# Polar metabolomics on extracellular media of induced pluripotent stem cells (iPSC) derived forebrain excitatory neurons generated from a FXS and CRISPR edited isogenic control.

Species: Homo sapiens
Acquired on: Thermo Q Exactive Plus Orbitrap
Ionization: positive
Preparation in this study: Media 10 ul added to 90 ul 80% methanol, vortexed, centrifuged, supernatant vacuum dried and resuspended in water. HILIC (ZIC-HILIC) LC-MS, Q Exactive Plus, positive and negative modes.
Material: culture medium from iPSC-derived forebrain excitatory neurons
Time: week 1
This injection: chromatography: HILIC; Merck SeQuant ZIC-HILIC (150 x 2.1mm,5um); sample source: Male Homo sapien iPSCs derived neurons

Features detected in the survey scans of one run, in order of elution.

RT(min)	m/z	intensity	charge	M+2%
6.01	465.164	9.8e4	-	-
6.01	201.087	7.7e4	-	-
6.01	509.141	7.5e4	-	-
6.01	180.138	6.7e4	-	-
6.04	367.150	4.7e5	1	-
6.04	249.061	4.1e5	-	-
6.04	227.079	3.9e5	-	-
6.04	190.107	3.8e5	-	-
6.04	214.099	1.9e5	-	-
6.04	125.108	1.9e5	-	-
6.04	273.159	1.0e5	-	-
6.04	143.118	1.0e5	-	-
6.04	163.112	7.2e4	-	-
6.04	178.086	6.6e4	-	-
6.06	494.157	2.3e5	-	-
6.06	143.082	2.1e5	-	-
6.06	236.082	1.9e5	-	-
6.06	127.123	1.9e5	-	-
6.06	175.087	1.6e5	-	-
6.06	145.076	1.6e5	-	-
6.06	141.102	1.5e5	-	-
6.06	168.150	1.4e5	-	-
6.06	223.075	1.4e5	-	-
6.06	255.101	1.1e5	-	-
6.06	138.055	9.8e4	-	-
6.06	165.102	8.4e4	-	-
6.06	131.061	8.1e4	-	-
6.06	229.097	7.5e4	-	-
6.06	460.148	6.1e4	-	-
6.09	157.076	3.0e5	-	-
6.09	155.118	2.5e5	-	-
6.09	212.084	1.1e5	-	-
6.09	217.061	7.0e4	-	-
6.09	103.087	6.9e4	-	-
6.09	318.095	6.1e4	-	-
6.11	389.131	1.6e5	-	-
6.11	513.209	1.4e5	-	-
6.11	200.128	1.2e5	-	-
6.11	138.066	1.2e5	-	-
6.11	154.097	1.0e5	-	-
6.11	128.107	7.7e4	-	-
6.11	150.103	7.0e4	-	-
6.11	123.067	5.4e4	-	-
6.11	100.051	4.7e4	-	-
6.11	140.107	3.6e4	-	-
6.13	266.074	2.5e5	-	-
6.13	145.097	1.8e5	-	-
6.13	160.097	1.8e5	-	-
6.13	137.082	1.4e5	-	-
6.13	105.074	6.2e4	-	-
6.13	193.108	6.0e4	-	-
6.13	121.040	6.0e4	-	-
6.13	324.103	5.8e4	-	-
6.13	114.128	5.8e4	-	-
6.13	197.129	5.5e4	-	-
6.13	477.162	5.4e4	-	-
6.13	84.056	4.2e4	-	-
6.16	112.051	4.3e5	-	-
6.16	156.077	3.1e5	-	-
6.16	173.071	1.7e5	-	-
6.16	207.107	1.5e5	-	-
6.16	85.077	1.4e5	-	-
6.16	428.149	1.2e5	-	-
6.16	99.092	1.2e5	-	-
6.16	250.093	1.2e5	-	-
6.16	129.066	1.2e5	-	-
6.16	169.097	8.0e4	-	-
6.16	87.056	7.6e4	-	-
6.16	245.056	7.0e4	-	-
6.16	167.154	6.9e4	-	-
6.16	244.118	6.8e4	-	-
6.16	183.149	5.3e4	-	-
6.16	108.081	5.1e4	-	-
6.16	157.061	4.1e4	-	-
6.16	134.118	3.1e4	-	-
6.18	110.072	3.6e5	-	-
6.18	126.066	1.6e5	-	-
6.18	244.093	1.2e5	-	-
6.18	161.096	9.3e4	-	-
6.18	215.081	9.3e4	-	-
6.18	196.097	8.8e4	-	-
6.18	187.108	8.7e4	-	-
6.18	108.069	8.0e4	-	-
6.18	114.111	7.4e4	-	-
6.18	283.122	7.1e4	-	-
6.18	152.071	6.4e4	-	-
6.18	192.102	5.8e4	-	-
6.18	183.113	5.7e4	-	-
6.18	182.118	5.4e4	-	-
6.18	209.128	4.8e4	-	-
6.18	84.045	4.7e4	-	-
6.18	82.014	4.0e4	-	-
6.18	162.103	4.0e4	-	-
6.21	172.116	2.8e5	-	-
6.21	160.060	1.3e5	-	-
6.21	184.072	9.1e4	-	-
6.21	141.051	8.9e4	-	-
6.21	261.030	7.6e4	-	-
6.21	171.092	7.4e4	-	-
6.21	96.045	6.9e4	-	-
